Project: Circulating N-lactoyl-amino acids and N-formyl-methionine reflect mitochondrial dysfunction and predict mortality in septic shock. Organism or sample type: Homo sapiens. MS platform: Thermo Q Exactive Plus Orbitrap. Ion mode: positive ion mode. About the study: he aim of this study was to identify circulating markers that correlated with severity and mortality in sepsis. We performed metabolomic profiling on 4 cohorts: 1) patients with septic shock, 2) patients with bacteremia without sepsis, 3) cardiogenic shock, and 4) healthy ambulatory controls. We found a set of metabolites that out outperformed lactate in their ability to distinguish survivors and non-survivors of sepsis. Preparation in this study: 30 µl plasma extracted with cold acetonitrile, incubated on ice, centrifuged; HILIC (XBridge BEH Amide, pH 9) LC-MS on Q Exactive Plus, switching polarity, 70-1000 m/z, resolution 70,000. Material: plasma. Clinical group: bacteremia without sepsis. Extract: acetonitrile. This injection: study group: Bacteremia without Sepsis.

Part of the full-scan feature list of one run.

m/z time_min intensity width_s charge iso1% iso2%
629.496 4.61 2.6e5 12 2 61 -
184.528 4.61 2.3e5 7 - - -
85.088 4.61 1.8e5 6 - - -
769.069 4.61 1.3e5 5 - - -
675.161 4.61 1.3e5 6 - - -
485.123 4.61 1.2e5 7 - - -
233.558 4.61 1.1e5 7 - - -
898.150 4.63 1.2e6 6 1 42 26
983.239 4.63 8.1e5 6 1 74 30
125.004 4.63 6.9e5 7 - - -
224.115 4.63 6.7e5 7 1 15 -
126.012 4.63 6.0e5 7 - - -
732.186 4.63 6.0e5 6 2 73 -
167.027 4.63 4.6e5 5 - - -
156.023 4.63 4.4e5 7 - - -
258.024 4.63 4.2e5 7 - - -
876.167 4.63 4.0e5 5 - - -
324.058 4.63 3.6e5 7 - - -
963.257 4.63 3.5e5 5 - - -
338.236 4.63 3.2e5 5 - - -
243.065 4.63 2.8e5 5 - - -
183.033 4.63 2.2e5 6 - - -
972.247 4.63 2.2e5 6 2 119 -
368.048 4.63 2.2e5 8 - - -
120.281 4.63 2.1e5 6 - - -
352.053 4.63 2.1e5 7 - - -
700.631 4.63 2.0e5 6 2 60 -
941.195 4.63 1.8e5 5 - - -
620.192 4.63 1.8e5 5 - - -
156.011 4.63 1.7e5 7 - - -
983.740 4.63 1.6e5 5 - - -
920.130 4.63 1.5e5 6 - - -
182.025 4.63 1.5e5 6 - - -
112.022 4.63 1.4e5 6 - - -
211.028 4.63 1.3e5 6 - - -
751.664 4.63 1.1e5 6 2 74 -
983.572 4.63 1.1e5 5 - - -
198.525 4.63 1.1e5 5 - - -
158.040 4.63 8.4e4 5 - - -
104.092 4.63 7.6e4 12 - - -
491.114 4.65 1.2e6 6 1 26 -
260.149 4.65 1.2e6 5 1 20 -
743.176 4.65 1.1e6 8 2 74 -
273.121 4.65 1.0e6 5 - - -
261.181 4.65 9.5e5 6 - - -
74.096 4.65 3.3e5 76 - - -
335.218 4.65 3.1e5 6 - - -
246.133 4.65 2.7e5 6 - - -
236.162 4.65 2.2e5 4 - - -
247.202 4.65 1.6e5 5 - - -
203.176 4.65 1.3e5 5 - - -
463.805 4.65 9.0e4 6 - - -
219.075 4.65 8.0e4 6 - - -
327.008 4.65 6.8e4 25 - - -
141.041 4.65 6.2e4 25 - - -
329.005 4.65 5.8e4 22 - - -
93.021 4.65 5.6e4 57 - - -
503.615 4.67 4.8e5 11 1 29 -
80.049 4.67 4.4e5 13 - - -
317.207 4.67 2.2e5 6 - - -
442.197 4.67 1.8e5 14 - - -
532.094 4.67 1.7e5 8 2 61 -
471.560 4.67 1.7e5 5 - - -
772.155 4.67 1.5e5 6 1 75 -
328.139 4.67 1.2e5 7 - - -
525.096 4.67 1.2e5 7 - - -
118.790 4.67 1.0e5 7 - - -
440.007 4.69 5.0e5 7 - - -
520.091 4.69 2.8e5 10 - - -
129.102 4.69 2.4e5 6 - - -
511.101 4.69 1.7e5 10 - - -
563.069 4.69 1.6e5 11 - - -
585.118 4.69 1.2e5 10 - - -
104.103 4.71 5.0e5 16 - - -
605.625 4.71 3.1e5 6 2 68 -
692.658 4.71 1.2e5 6 - - -
248.149 4.71 8.5e4 5 - - -
227.103 4.71 5.5e4 6 - - -
708.135 4.73 7.4e5 5 1 24 -
177.134 4.73 4.2e5 10 - - -
202.155 4.73 3.7e5 6 - - -
178.086 4.73 1.2e5 6 - - -
104.097 4.73 8.4e4 7 - - -
426.109 4.73 7.6e4 6 - - -
184.047 4.73 6.0e4 7 - - -
244.079 4.75 6.5e5 7 1 10 -
134.118 4.75 5.2e5 4 - - -
309.031 4.75 4.7e5 6 1 16 -
258.108 4.75 4.6e5 6 - - -
408.099 4.75 4.4e5 6 1 22 -
233.063 4.75 3.8e5 8 - - -
200.128 4.75 3.5e5 10 - - -
207.059 4.75 3.3e5 13 - - -
228.010 4.75 3.3e5 10 - - -
126.066 4.75 2.9e5 6 - - -
427.024 4.75 2.3e5 6 - - -
419.623 4.75 2.1e5 7 2 61 -
433.032 4.75 1.7e5 5 - - -
686.154 4.75 1.5e5 6 - - -
882.202 4.75 1.1e5 7 - - -
